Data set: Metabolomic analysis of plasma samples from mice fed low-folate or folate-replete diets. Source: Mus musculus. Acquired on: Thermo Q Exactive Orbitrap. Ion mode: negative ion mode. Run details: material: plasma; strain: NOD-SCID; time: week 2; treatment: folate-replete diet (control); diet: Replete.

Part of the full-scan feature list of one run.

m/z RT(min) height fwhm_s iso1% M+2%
444.941 5.66 9.7e4 15 - -
174.041 5.66 8.3e4 13 - -
248.151 5.66 6.3e4 18 - -
122.968 5.66 5.9e4 44 - -
479.221 5.66 3.5e4 6 - -
187.031 5.68 2.5e5 15 - -
347.957 5.68 1.8e5 15 - -
193.072 5.68 1.6e5 16 - -
330.943 5.68 1.2e5 12 - -
131.085 5.68 1.2e5 19 - -
381.204 5.68 1.1e5 14 - -
290.182 5.68 1.1e5 9 - -
170.080 5.68 9.2e4 20 - -
293.144 5.68 6.2e4 18 - -
282.110 5.68 5.7e4 34 - -
237.005 5.69 1.0e5 14 - -
258.079 5.69 8.7e4 16 - -
338.896 5.69 5.1e4 9 - -
149.010 5.69 4.2e4 15 - -
272.973 5.71 3.9e5 15 - -
261.079 5.71 2.9e5 19 - -
136.101 5.71 2.5e5 16 - -
117.056 5.71 9.7e4 19 - -
252.965 5.71 7.9e4 12 - -
366.964 5.73 4.5e5 15 25 -
143.108 5.73 3.8e5 463 - -
125.900 5.73 3.0e5 8 - -
289.986 5.73 2.9e5 15 - -
290.983 5.73 1.7e5 16 - -
206.047 5.73 1.5e5 128 - -
272.980 5.73 1.4e5 16 - -
298.990 5.73 1.1e5 13 - -
179.956 5.73 1.0e5 15 - -
146.061 5.73 8.6e4 16 - -
341.176 5.73 8.3e4 23 - -
109.041 5.73 8.3e4 220 - -
74.025 5.73 5.7e4 19 - -
300.113 5.73 5.7e4 16 - -
90.954 5.73 5.7e4 23 - -
187.033 5.75 4.3e5 9 - -
192.002 5.75 1.9e5 19 - -
186.974 5.75 1.6e5 12 - -
257.925 5.75 1.5e5 21 - -
226.969 5.75 1.1e5 16 - -
260.083 5.75 9.7e4 16 - -
284.126 5.75 8.7e4 44 - -
223.040 5.75 7.9e4 17 - -
350.950 5.75 6.2e4 13 - -
114.024 5.77 2.7e5 17 - -
185.155 5.77 9.1e4 12 - -
116.035 5.77 8.4e4 21 - -
71.014 5.79 2.1e5 17 - -
177.957 5.79 1.9e5 15 - -
365.968 5.79 1.2e5 16 - -
133.032 5.79 1.1e5 16 - -
211.009 5.79 1.0e5 21 - -
233.084 5.79 8.3e4 8 - -
242.101 5.79 6.9e4 9 - -
193.998 5.79 6.2e4 14 - -
172.018 5.81 6.6e4 9 - -
89.034 5.83 2.9e5 7 - -
243.018 5.83 1.5e5 14 - -
285.800 5.83 9.1e4 12 - -
301.057 5.83 8.2e4 21 - -
925.716 5.83 8.0e4 13 - -
122.968 5.83 7.0e4 19 - -
89.047 5.85 3.9e5 10 - -
151.040 5.85 3.2e5 19 - -
89.030 5.85 2.4e5 17 - -
262.990 5.85 6.1e4 20 - -
200.062 5.87 3.0e5 13 - -
89.031 5.87 2.2e5 16 - -
159.067 5.87 5.3e4 7 - -
157.087 5.89 1.1e5 36 - -
200.105 5.89 9.5e4 13 - -
249.150 5.89 9.3e4 80 - -
194.046 5.89 5.6e4 19 - -
287.798 5.89 5.1e4 7 - -
162.960 5.89 4.2e4 9 - -
135.971 5.89 4.0e4 8 - -
277.145 5.89 3.5e4 6 - -
73.030 5.91 3.0e5 17 - -
123.057 5.91 1.4e5 76 - -
107.050 5.91 9.9e4 15 - -
202.109 5.91 6.0e4 12 - -
259.921 5.91 5.8e4 7 - -
186.115 5.91 5.2e4 10 - -
205.868 5.93 8.4e4 148 - -
203.869 5.93 8.2e4 144 - -
247.063 5.93 5.5e4 8 - -
250.145 5.93 5.2e4 170 - -
184.098 5.93 5.2e4 15 - -
187.108 5.93 4.1e4 7 - -
167.054 5.93 4.0e4 32 - -
168.059 5.93 3.8e4 16 - -
188.940 5.93 3.5e4 14 - -
100.986 5.95 1.1e5 30 - -
158.127 5.95 5.2e4 42 - -
137.025 5.95 4.2e4 23 - -
235.122 5.95 4.0e4 8 - -
358.881 5.95 3.6e4 23 - -
113.036 5.95 3.5e4 11 - -
156.103 5.95 3.5e4 28 - -
303.766 5.96 5.5e4 9 - -
161.885 5.98 9.6e4 16 - -
186.906 5.98 9.3e4 9 - -
251.032 5.98 6.6e4 11 - -
270.102 5.98 6.4e4 12 - -
152.920 5.98 4.9e4 12 - -
298.762 5.98 3.6e4 22 - -
146.966 6.00 4.4e5 9 - -
339.928 6.00 4.5e4 7 - -
873.611 6.00 4.0e4 70 - -
188.904 6.00 3.7e4 7 - -
159.887 6.02 1.7e5 15 - -
273.077 6.02 1.3e5 14 - -
150.921 6.02 1.1e5 14 - -
248.820 6.02 4.4e4 11 - -
470.010 6.02 4.0e4 20 - -
869.579 6.02 3.9e4 27 - -
213.186 6.02 3.6e4 46 - -
235.954 6.04 2.4e5 18 - -
313.932 6.04 1.6e5 16 - -
215.065 6.04 5.6e4 12 - -
444.200 6.06 5.6e4 20 - -
250.818 6.06 4.0e4 11 - -
352.052 6.06 3.9e4 12 - -
248.060 6.08 7.6e4 26 - -
152.003 6.10 3.6e5 16 - -
130.092 6.10 9.9e4 15 - -
324.073 6.10 6.4e4 21 - -
283.164 6.12 4.2e4 9 - -
304.053 6.14 1.1e5 9 - -
122.073 6.14 8.7e4 14 - -
330.070 6.14 7.2e4 16 - -
406.135 6.14 6.7e4 11 - -
94.982 6.14 6.7e4 20 - -
334.028 6.14 6.2e4 8 - -
235.040 6.14 4.8e4 18 - -
289.056 6.16 2.9e5 15 11 -
127.040 6.16 5.6e4 20 - -
426.191 6.16 5.5e4 18 - -
170.082 6.16 3.7e4 7 - -
311.070 6.16 3.6e4 5 - -
181.037 6.18 8.2e4 16 - -
239.060 6.18 7.3e4 41 - -
381.204 6.18 4.9e4 52 - -
699.500 6.18 4.2e4 61 - -
305.030 6.18 3.4e4 14 - -
116.072 6.20 3.4e5 14 - -
125.900 6.20 2.8e5 32 - -
154.063 6.20 9.5e4 19 - -
166.062 6.20 5.9e4 21 - -
535.155 6.20 5.2e4 15 - -
219.078 6.20 5.0e4 18 - -
329.049 6.20 5.0e4 15 - -
557.138 6.20 4.4e4 12 - -
543.141 6.20 4.1e4 14 - -
139.007 6.22 3.3e5 11 - -
169.018 6.22 1.6e5 14 - -
173.010 6.22 1.5e5 18 - -
116.035 6.22 1.3e5 18 - -
178.073 6.22 9.7e4 15 - -
342.136 6.22 4.5e4 53 - -
281.151 6.22 4.3e4 41 - -
268.071 6.24 7.2e4 16 - -
182.083 6.24 3.6e4 13 - -
230.115 6.26 1.5e5 19 - -
478.162 6.26 1.3e5 15 - -
206.972 6.26 5.7e4 13 - -
141.092 6.26 4.6e4 174 - -
152.072 6.26 3.6e4 22 - -
175.025 6.26 3.5e4 15 - -
226.109 6.26 3.5e4 99 - -
151.007 6.26 3.4e4 13 - -
449.025 6.28 1.4e5 21 29 -
205.090 6.28 7.1e4 4 - -
211.098 6.28 6.5e4 35 - -
299.069 6.28 5.6e4 14 - -
170.119 6.28 5.2e4 173 - -
150.018 6.30 1.6e5 19 - -
396.117 6.30 1.4e5 11 - -
493.146 6.30 1.1e5 14 36 -
320.162 6.30 9.0e4 13 - -
297.769 6.30 8.0e4 14 - -
225.089 6.30 6.6e4 16 - -
144.067 6.30 5.4e4 19 - -
190.010 6.30 4.2e4 21 - -
114.020 6.30 3.5e4 109 - -
425.113 6.30 3.5e4 12 - -
132.067 6.30 3.4e4 8 - -
161.046 6.32 2.0e5 29 - -
418.099 6.32 9.0e4 11 - -
306.769 6.32 3.9e4 7 - -
126.905 6.34 2.9e5 12 - -
203.071 6.34 1.9e5 14 - -
217.083 6.34 1.9e5 18 - -
128.030 6.34 1.8e5 14 - -
339.124 6.34 1.6e5 16 - -
379.979 6.34 1.5e5 23 - -
303.001 6.34 1.3e5 22 29 -
300.987 6.34 9.2e4 13 - -
128.028 6.34 7.8e4 12 - -
95.014 6.34 6.9e4 13 - -
348.023 6.34 5.8e4 13 - -
315.735 6.34 5.3e4 14 - -
316.740 6.34 4.5e4 7 - -
182.050 6.34 4.2e4 16 - -
332.028 6.34 3.8e4 16 - -
229.083 6.34 3.8e4 33 - -
175.062 6.34 3.7e4 36 - -
224.093 6.34 3.7e4 53 - -
215.838 6.36 2.4e5 12 - -
226.802 6.36 1.5e5 10 - -
217.836 6.36 1.3e5 13 - -
223.009 6.36 8.4e4 13 - -
128.042 6.36 7.1e4 15 - -
313.737 6.36 5.6e4 13 - -
228.799 6.36 4.4e4 5 - -
170.083 6.36 4.4e4 62 - -
448.029 6.36 4.1e4 19 - -
194.119 6.36 3.5e4 18 - -
279.060 6.38 2.5e5 15 - -
224.804 6.38 2.2e5 10 - -
176.057 6.38 9.6e4 15 - -
182.965 6.38 9.3e4 173 - -
295.771 6.38 9.1e4 10 - -
303.998 6.38 9.0e4 18 - -
201.089 6.38 8.5e4 16 - -
376.090 6.38 6.9e4 15 - -
131.010 6.38 6.1e4 9 - -
565.197 6.38 5.1e4 15 - -
92.022 6.38 4.8e4 104 - -
386.183 6.38 4.4e4 49 - -
461.161 6.38 4.3e4 25 - -
183.103 6.38 4.1e4 63 - -
304.771 6.38 4.1e4 9 - -
239.093 6.38 4.1e4 95 - -
225.008 6.38 3.9e4 19 - -
342.168 6.38 3.5e4 46 - -
289.141 6.40 3.4e5 16 13 -
125.900 6.40 2.0e5 6 - -
330.997 6.40 1.5e5 21 - -
218.046 6.40 1.3e5 14 - -
153.055 6.40 9.0e4 14 - -
374.116 6.40 8.9e4 23 - -
156.054 6.40 8.7e4 15 - -
403.045 6.40 8.6e4 15 - -
162.078 6.40 7.7e4 16 - -
186.056 6.40 7.6e4 16 - -
370.082 6.40 6.5e4 15 - -
322.115 6.40 5.8e4 13 - -
167.108 6.40 5.6e4 38 - -
419.012 6.40 4.9e4 34 - -
481.023 6.40 4.8e4 16 - -
308.015 6.40 4.2e4 18 - -
247.094 6.40 3.9e4 10 - -
330.001 6.40 3.9e4 19 - -
110.072 6.40 3.5e4 30 - -
243.136 6.40 3.4e4 27 - -
349.008 6.40 3.4e4 8 - -
257.079 6.41 1.2e5 10 - -
117.054 6.41 9.2e4 16 - -
818.257 6.41 7.8e4 13 61 -
857.525 6.41 6.8e4 45 74 -
405.976 6.41 6.2e4 13 - -
327.998 6.41 5.7e4 14 - -
121.041 6.41 5.6e4 18 - -
227.932 6.41 5.4e4 15 - -
861.556 6.41 4.7e4 40 - -
141.003 6.41 4.2e4 28 - -
282.110 6.41 4.1e4 29 - -
277.145 6.41 3.9e4 23 - -
377.036 6.41 3.8e4 9 - -
866.321 6.41 3.7e4 13 - -
231.099 6.41 3.7e4 23 - -
615.174 6.41 3.5e4 12 - -
640.246 6.43 1.8e5 15 37 -
437.016 6.43 1.5e5 18 24 -
465.305 6.43 1.4e5 60 35 -
455.026 6.43 1.3e5 18 - -
580.181 6.43 1.3e5 12 - -
93.035 6.43 1.2e5 61 - -
216.969 6.43 1.1e5 19 - -
253.020 6.43 8.2e4 20 - -
361.968 6.43 7.0e4 21 - -
156.067 6.43 6.7e4 62 - -
133.087 6.43 6.5e4 61 - -
205.160 6.43 6.2e4 52 - -
221.155 6.43 6.0e4 154 - -
155.108 6.43 5.7e4 164 - -
960.652 6.43 5.5e4 21 - -
881.304 6.43 5.2e4 10 - -
306.077 6.43 4.9e4 15 - -
337.899 6.43 4.7e4 66 - -
221.183 6.43 4.5e4 94 - -
372.972 6.43 4.4e4 30 - -
139.999 6.43 4.3e4 12 - -
411.128 6.43 4.3e4 8 - -
96.009 6.43 4.2e4 157 - -
154.055 6.43 3.9e4 10 - -
402.135 6.43 3.9e4 23 - -
342.070 6.43 3.8e4 8 - -
256.060 6.43 3.5e4 15 - -
235.073 6.43 3.5e4 16 - -
463.012 6.43 3.4e4 9 - -
142.067 6.45 4.4e5 15 - -
140.987 6.45 3.0e5 12 - -
204.081 6.45 2.4e5 15 - -
655.229 6.45 2.1e5 14 38 -
159.093 6.45 1.8e5 18 - -
142.999 6.45 1.1e5 20 - -
320.063 6.45 8.7e4 18 - -
302.052 6.45 7.8e4 19 - -
225.934 6.45 7.8e4 16 - -
671.202 6.45 7.5e4 10 37 -
127.998 6.45 7.2e4 15 - -
100.041 6.45 7.1e4 32 - -
136.992 6.45 6.5e4 84 - -
233.925 6.45 6.3e4 20 - -
130.066 6.45 6.2e4 19 - -
218.967 6.45 5.8e4 17 - -
236.950 6.45 5.1e4 12 - -
988.681 6.45 4.0e4 20 - -
269.104 6.45 3.8e4 29 - -
452.141 6.45 3.5e4 18 - -
445.129 6.47 2.0e5 14 26 -
226.068 6.47 1.2e5 26 - -
292.892 6.47 7.2e4 26 - -
128.074 6.47 7.0e4 16 - -
396.866 6.47 5.9e4 13 - -
261.150 6.47 5.7e4 74 - -
157.077 6.47 5.0e4 16 - -
408.975 6.47 4.8e4 15 - -
883.540 6.47 4.7e4 23 - -
324.074 6.47 4.6e4 14 - -
380.906 6.47 4.4e4 22 - -
292.016 6.47 4.3e4 14 - -
311.101 6.47 4.2e4 13 - -
380.130 6.47 4.2e4 18 - -
173.082 6.47 4.1e4 26 - -
596.124 6.47 3.9e4 22 - -
124.041 6.47 3.7e4 120 - -
265.148 6.49 8.1e4 92 - -
888.572 6.49 7.0e4 28 - -
385.035 6.49 5.4e4 18 - -
137.025 6.49 4.8e4 25 - -
697.485 6.49 4.0e4 26 - -
81.046 6.49 4.0e4 23 - -
962.665 6.49 4.0e4 18 - -
416.167 6.49 3.7e4 14 - -
243.018 6.51 2.8e5 13 - -
451.137 6.51 1.3e5 19 - -
265.095 6.51 9.1e4 16 - -
203.096 6.51 7.3e4 14 - -
238.987 6.51 4.6e4 11 - -
234.922 6.51 3.9e4 26 - -
114.936 6.53 4.6e5 124 - -
310.097 6.53 3.6e5 15 - -
253.050 6.53 1.4e5 14 - -
241.039 6.53 1.3e5 29 19 -
316.111 6.53 1.2e5 15 - -
201.114 6.53 9.4e4 23 - -
144.046 6.53 4.3e4 101 - -
467.111 6.53 3.6e4 13 - -
265.057 6.55 1.8e5 28 13 -
229.156 6.55 1.0e5 22 - -
456.028 6.55 4.3e4 12 - -
325.185 6.55 4.0e4 33 - -
440.874 6.55 3.8e4 28 - -
196.062 6.55 3.8e4 13 - -
189.089 6.55 3.7e4 14 - -
495.120 6.57 1.9e5 22 27 -
392.127 6.57 1.1e5 19 - -
484.994 6.57 5.1e4 18 - -
473.120 6.57 4.0e4 13 - -
484.062 6.57 3.5e4 7 - -
349.126 6.57 3.5e4 11 - -
232.925 6.59 3.6e5 26 - -
328.024 6.59 1.2e5 12 - -
190.055 6.59 7.3e4 16 - -
310.903 6.59 4.5e4 21 - -
322.010 6.61 2.0e5 33 - -
182.013 6.61 1.3e5 13 - -
159.030 6.61 6.8e4 13 - -
281.032 6.61 4.5e4 14 - -
106.041 6.61 4.0e4 22 - -
348.088 6.63 1.7e5 23 - -
331.030 6.63 5.8e4 17 - -
414.109 6.63 3.7e4 18 - -
152.036 6.63 3.7e4 74 - -
105.936 6.65 3.8e5 240 - -
194.058 6.65 1.2e5 14 - -
317.996 6.65 8.6e4 9 - -
150.068 6.65 6.1e4 15 - -
301.141 6.65 5.9e4 24 - -
411.091 6.65 5.4e4 22 - -
121.051 6.65 4.4e4 9 - -
156.944 6.65 4.1e4 18 - -
343.993 6.67 6.2e4 11 - -
